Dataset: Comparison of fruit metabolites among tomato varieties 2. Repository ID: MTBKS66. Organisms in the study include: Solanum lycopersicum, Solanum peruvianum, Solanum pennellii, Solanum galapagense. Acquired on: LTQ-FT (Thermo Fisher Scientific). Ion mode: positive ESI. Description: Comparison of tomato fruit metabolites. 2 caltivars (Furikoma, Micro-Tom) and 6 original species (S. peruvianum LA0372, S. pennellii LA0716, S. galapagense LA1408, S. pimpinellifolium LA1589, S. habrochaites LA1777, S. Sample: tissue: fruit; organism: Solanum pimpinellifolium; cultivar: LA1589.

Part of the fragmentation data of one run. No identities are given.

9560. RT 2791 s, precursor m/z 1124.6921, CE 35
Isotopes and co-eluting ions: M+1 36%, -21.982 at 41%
[995.553,7]
[1038.674,4]
[1065.593,28]
[1066.572,100]
[1096.561,4]
[1105.789,8]
[1106.622,23]

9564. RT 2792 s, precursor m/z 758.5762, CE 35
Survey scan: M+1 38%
[249.170,24]
[281.105,5]
[307.158,7]
[366.315,18]
[460.392,7]
[462.335,8]
[477.222,5]
[478.407,52]
[481.376,18]
[491.291,5]
[496.289,52]
[501.079,9]
[502.388,100]
[503.420,26]
[504.776,18]
[519.465,18]
[520.402,5]
[570.113,19]
[575.355,4]
[617.701,21]
[660.194,32]
[680.167,13]
[695.441,9]
[737.399,6]
[739.340,19]
[741.023,13]

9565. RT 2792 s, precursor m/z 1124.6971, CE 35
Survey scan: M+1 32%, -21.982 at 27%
[995.669,6]
[1038.622,4]
[1065.773,31]
[1066.651,100]
[1067.676,4]
[1096.648,3]
[1105.595,5]
[1106.594,26]

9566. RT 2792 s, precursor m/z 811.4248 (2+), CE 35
[308.288,3]
[666.257,15]
[666.913,5]
[680.265,46]
[680.969,14]
[722.786,13]
[723.545,5]
[728.054,5]
[736.798,100]
[737.471,29]
[788.304,18]
[788.935,7]
[793.314,6]
[794.093,7]
[802.123,4]
[994.523,4]
[1065.514,4]
[1066.552,6]
[1164.544,7]
[1165.556,18]
[1166.517,6]
[1222.484,7]

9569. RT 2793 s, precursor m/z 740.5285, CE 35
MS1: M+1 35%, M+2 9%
[599.422,100]

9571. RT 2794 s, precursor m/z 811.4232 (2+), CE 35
[666.257,11]
[666.859,3]
[680.234,54]
[681.003,17]
[722.847,17]
[723.652,5]
[728.501,3]
[736.777,100]
[737.440,35]
[788.499,24]
[793.753,15]
[802.109,5]
[994.366,3]
[995.498,5]
[1065.545,5]
[1066.491,8]
[1067.550,3]
[1164.508,8]
[1165.536,25]
[1166.663,7]
[1221.581,4]
[1222.516,10]
[1223.462,3]

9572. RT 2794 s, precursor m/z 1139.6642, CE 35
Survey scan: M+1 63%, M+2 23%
[1010.611,4]
[1081.522,100]
[1082.603,4]
[1121.549,37]

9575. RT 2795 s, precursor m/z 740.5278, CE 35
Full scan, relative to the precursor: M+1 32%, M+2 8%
[599.424,100]

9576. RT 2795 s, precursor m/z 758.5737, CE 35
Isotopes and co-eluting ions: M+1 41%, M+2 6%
[234.141,23]
[344.901,11]
[367.389,5]
[461.355,16]
[463.282,6]
[478.527,48]
[481.021,8]
[490.653,9]
[496.281,56]
[502.507,100]
[503.715,9]
[520.107,5]
[523.781,15]
[569.490,5]
[575.693,23]
[578.892,4]
[599.644,9]
[617.339,22]
[618.013,8]
[641.361,12]
[656.044,27]
[712.395,13]
[732.465,13]
[738.240,22]
[740.077,23]
[740.948,15]

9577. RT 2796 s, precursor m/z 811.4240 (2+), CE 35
[666.402,8]
[680.191,33]
[680.804,12]
[723.081,10]
[728.106,5]
[736.935,100]
[737.888,6]
[788.328,14]
[789.061,9]
[793.504,8]
[802.200,5]
[1065.432,7]
[1066.461,7]
[1164.449,7]
[1165.553,14]
[1166.556,4]
[1222.483,8]
[1223.602,3]

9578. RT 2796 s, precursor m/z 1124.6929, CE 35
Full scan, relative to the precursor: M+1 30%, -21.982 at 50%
[995.638,7]
[1038.685,4]
[1065.674,31]
[1066.596,100]
[1067.546,4]
[1096.594,5]
[1105.963,9]
[1106.673,24]

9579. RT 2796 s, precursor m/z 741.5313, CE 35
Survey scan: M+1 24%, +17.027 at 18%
[599.406,25]
[600.413,100]

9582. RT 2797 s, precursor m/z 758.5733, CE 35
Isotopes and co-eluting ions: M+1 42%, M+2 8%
[281.073,31]
[317.106,4]
[319.370,9]
[324.988,10]
[327.198,13]
[341.110,4]
[384.302,4]
[419.338,13]
[428.966,4]
[453.836,12]
[478.237,23]
[481.750,27]
[496.393,100]
[497.305,6]
[501.672,55]
[502.292,67]
[504.458,45]
[520.353,13]
[529.421,40]
[554.841,21]
[574.806,6]
[601.750,5]
[602.531,7]
[617.415,26]
[646.405,8]
[653.571,26]
[668.628,8]
[669.395,9]
[714.592,5]
[715.490,9]
[722.187,6]
[740.703,17]

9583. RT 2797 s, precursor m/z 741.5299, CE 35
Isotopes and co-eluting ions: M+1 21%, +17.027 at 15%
[599.555,16]
[600.455,100]

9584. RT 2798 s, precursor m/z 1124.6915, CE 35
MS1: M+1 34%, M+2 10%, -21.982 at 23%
[995.554,7]
[1038.667,3]
[1065.572,18]
[1066.613,100]
[1067.576,4]
[1096.641,3]
[1106.490,27]

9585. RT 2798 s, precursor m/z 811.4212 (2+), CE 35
[666.291,13]
[667.030,4]
[680.268,49]
[680.981,17]
[722.797,9]
[728.148,5]
[736.471,22]
[737.076,100]
[738.000,5]
[788.547,23]
[793.799,10]
[802.188,4]
[995.399,4]
[1066.457,6]
[1164.444,8]
[1165.508,16]
[1166.463,5]
[1221.748,3]
[1222.537,7]

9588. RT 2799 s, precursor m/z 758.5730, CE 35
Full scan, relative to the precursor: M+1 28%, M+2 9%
[329.366,7]
[349.064,7]
[415.194,10]
[417.084,22]
[460.889,5]
[467.396,9]
[478.292,41]
[495.590,11]
[496.279,34]
[502.374,100]
[504.256,7]
[505.271,8]
[520.585,4]
[535.269,10]
[542.345,15]
[575.201,18]
[600.366,16]
[617.689,33]
[636.670,10]
[643.389,5]
[660.521,21]
[698.686,12]
[699.577,15]
[706.707,9]
[712.085,26]
[717.473,15]
[739.847,23]
[741.133,10]

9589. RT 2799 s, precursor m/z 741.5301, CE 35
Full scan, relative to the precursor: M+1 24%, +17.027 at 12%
[599.563,17]
[600.442,100]

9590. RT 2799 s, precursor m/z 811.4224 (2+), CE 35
[666.209,14]
[666.878,3]
[680.219,51]
[680.990,13]
[722.810,16]
[723.519,4]
[727.763,4]
[736.744,100]
[737.495,42]
[788.510,24]
[793.877,13]
[802.255,4]
[995.424,4]
[1065.449,6]
[1066.424,8]
[1164.453,9]
[1165.528,18]
[1166.529,7]
[1222.566,11]
[1223.588,3]

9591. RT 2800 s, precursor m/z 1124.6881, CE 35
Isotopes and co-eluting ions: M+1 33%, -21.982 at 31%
[995.553,6]
[1038.573,4]
[1065.714,26]
[1066.596,100]
[1067.593,4]
[1096.503,4]
[1106.101,9]
[1106.719,22]

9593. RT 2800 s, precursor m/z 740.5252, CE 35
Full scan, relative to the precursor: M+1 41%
[599.417,100]

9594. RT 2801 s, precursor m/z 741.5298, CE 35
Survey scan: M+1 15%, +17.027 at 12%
[599.591,12]
[600.434,100]

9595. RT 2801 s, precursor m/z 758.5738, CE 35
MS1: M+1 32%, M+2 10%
[281.072,7]
[321.379,5]
[471.040,10]
[478.382,32]
[487.447,3]
[496.210,45]
[501.151,10]
[502.256,100]
[503.128,6]
[520.557,24]
[523.287,9]
[534.392,6]
[554.387,41]
[569.357,9]
[573.457,5]
[574.933,13]
[616.078,14]
[617.403,39]
[631.529,7]
[698.905,5]
[715.177,3]
[722.573,8]
[741.771,14]
[742.811,16]
[749.111,14]
[750.989,6]

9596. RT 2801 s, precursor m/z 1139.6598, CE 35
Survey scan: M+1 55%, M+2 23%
[1010.483,4]
[1053.530,3]
[1081.558,100]
[1121.578,38]

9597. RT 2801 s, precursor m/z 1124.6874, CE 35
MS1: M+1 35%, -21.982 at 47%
[994.530,4]
[995.586,6]
[1038.656,4]
[1065.556,60]
[1066.592,100]
[1096.584,3]
[1105.637,14]
[1106.619,26]

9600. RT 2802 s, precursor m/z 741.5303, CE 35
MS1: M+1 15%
[599.393,19]
[600.489,100]

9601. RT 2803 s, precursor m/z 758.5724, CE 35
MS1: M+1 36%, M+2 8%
[281.250,7]
[319.233,6]
[322.235,11]
[379.188,5]
[416.947,12]
[442.991,11]
[472.330,8]
[478.461,78]
[481.291,7]
[486.194,7]
[496.124,49]
[496.799,10]
[500.495,8]
[501.150,17]
[502.475,100]
[503.590,10]
[505.068,8]
[508.651,5]
[513.933,10]
[519.606,18]
[571.188,12]
[575.315,4]
[582.756,8]
[599.213,4]
[617.029,21]
[642.830,12]
[660.390,8]
[699.462,8]
[727.492,6]
[737.531,22]
[739.563,4]
[740.479,37]
[742.340,13]

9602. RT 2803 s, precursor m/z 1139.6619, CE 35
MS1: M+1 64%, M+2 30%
[1053.668,3]
[1081.532,100]
[1082.658,3]
[1121.585,35]

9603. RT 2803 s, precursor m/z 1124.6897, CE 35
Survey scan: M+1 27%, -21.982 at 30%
[995.588,7]
[1038.689,4]
[1066.467,100]
[1096.673,4]
[1106.669,22]

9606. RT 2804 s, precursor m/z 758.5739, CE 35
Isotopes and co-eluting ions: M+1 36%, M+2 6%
[233.281,12]
[278.266,12]
[321.349,10]
[325.358,9]
[378.864,5]
[422.335,24]
[429.313,8]
[431.295,12]
[439.099,7]
[476.392,14]
[480.345,11]
[496.347,71]
[500.339,20]
[502.436,100]
[503.479,50]
[504.412,24]
[505.470,10]
[520.361,7]
[521.007,3]
[544.027,37]
[569.412,6]
[570.382,4]
[573.227,5]
[575.466,17]
[582.945,7]
[589.730,13]
[605.109,8]
[617.340,30]
[635.511,21]
[658.418,22]
[667.953,6]
[695.825,18]
[716.673,5]
[740.682,31]

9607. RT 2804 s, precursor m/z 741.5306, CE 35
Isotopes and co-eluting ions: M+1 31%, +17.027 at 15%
[599.525,20]
[600.452,100]

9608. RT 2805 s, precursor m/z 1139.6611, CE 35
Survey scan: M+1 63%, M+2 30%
[1010.452,4]
[1053.591,3]
[1081.547,100]
[1121.569,39]

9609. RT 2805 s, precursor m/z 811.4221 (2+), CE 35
[666.199,11]
[667.017,4]
[679.892,11]
[680.518,36]
[681.425,3]
[723.065,12]
[736.933,100]
[737.914,4]
[788.544,20]
[793.806,8]
[801.818,3]
[1066.450,6]
[1164.613,6]
[1165.493,13]
[1166.502,6]
[1222.577,5]

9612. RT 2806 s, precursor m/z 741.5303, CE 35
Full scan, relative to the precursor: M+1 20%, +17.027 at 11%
[599.579,54]
[600.465,100]

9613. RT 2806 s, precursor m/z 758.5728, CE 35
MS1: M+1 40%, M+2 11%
[318.904,6]
[321.048,12]
[322.386,17]
[371.073,5]
[372.238,6]
[410.351,7]
[455.159,7]
[474.219,10]
[478.347,26]
[480.284,15]
[481.281,6]
[495.004,11]
[496.578,28]
[502.362,100]
[504.560,20]
[505.667,10]
[519.489,13]
[540.211,24]
[543.581,42]
[547.158,9]
[559.667,10]
[569.231,15]
[575.516,10]
[611.644,10]
[617.770,14]
[625.756,8]
[634.832,9]
[635.610,7]
[660.453,4]
[671.413,4]
[712.398,9]
[713.200,4]
[726.381,5]
[740.646,6]
[741.322,9]
[742.881,6]

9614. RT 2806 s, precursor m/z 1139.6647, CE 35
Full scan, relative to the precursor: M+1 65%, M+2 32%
[1010.467,4]
[1081.515,100]
[1082.636,3]
[1121.583,35]

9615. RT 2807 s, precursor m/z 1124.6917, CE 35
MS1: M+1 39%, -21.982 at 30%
[995.654,8]
[1038.615,3]
[1065.766,17]
[1066.610,100]
[1096.613,3]
[1106.556,28]

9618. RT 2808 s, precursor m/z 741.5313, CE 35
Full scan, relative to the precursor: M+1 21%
[599.588,19]
[600.427,100]

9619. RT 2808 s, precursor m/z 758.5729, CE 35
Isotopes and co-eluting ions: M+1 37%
[230.166,18]
[321.288,8]
[331.091,8]
[364.204,9]
[371.266,15]
[405.000,14]
[442.447,15]
[461.024,20]
[467.395,22]
[478.258,43]
[479.532,13]
[481.492,8]
[483.577,11]
[496.423,100]
[501.196,65]
[502.382,83]
[503.750,11]
[504.403,53]
[505.925,9]
[508.574,12]
[519.268,28]
[520.191,16]
[550.963,10]
[552.474,17]
[574.290,8]
[575.685,21]
[586.424,17]
[601.282,15]
[603.074,7]
[617.594,19]
[634.891,15]
[646.619,8]
[653.391,15]
[670.301,7]
[739.627,36]
[740.466,12]

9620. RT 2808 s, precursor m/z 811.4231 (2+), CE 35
[666.380,12]
[680.226,43]
[680.965,12]
[723.061,12]
[728.464,4]
[736.933,100]
[737.969,4]
[788.338,13]
[789.086,5]
[793.598,8]
[802.076,3]
[1065.416,3]
[1066.477,7]
[1164.516,5]
[1165.469,15]
[1166.459,5]
[1221.743,3]
[1222.576,8]
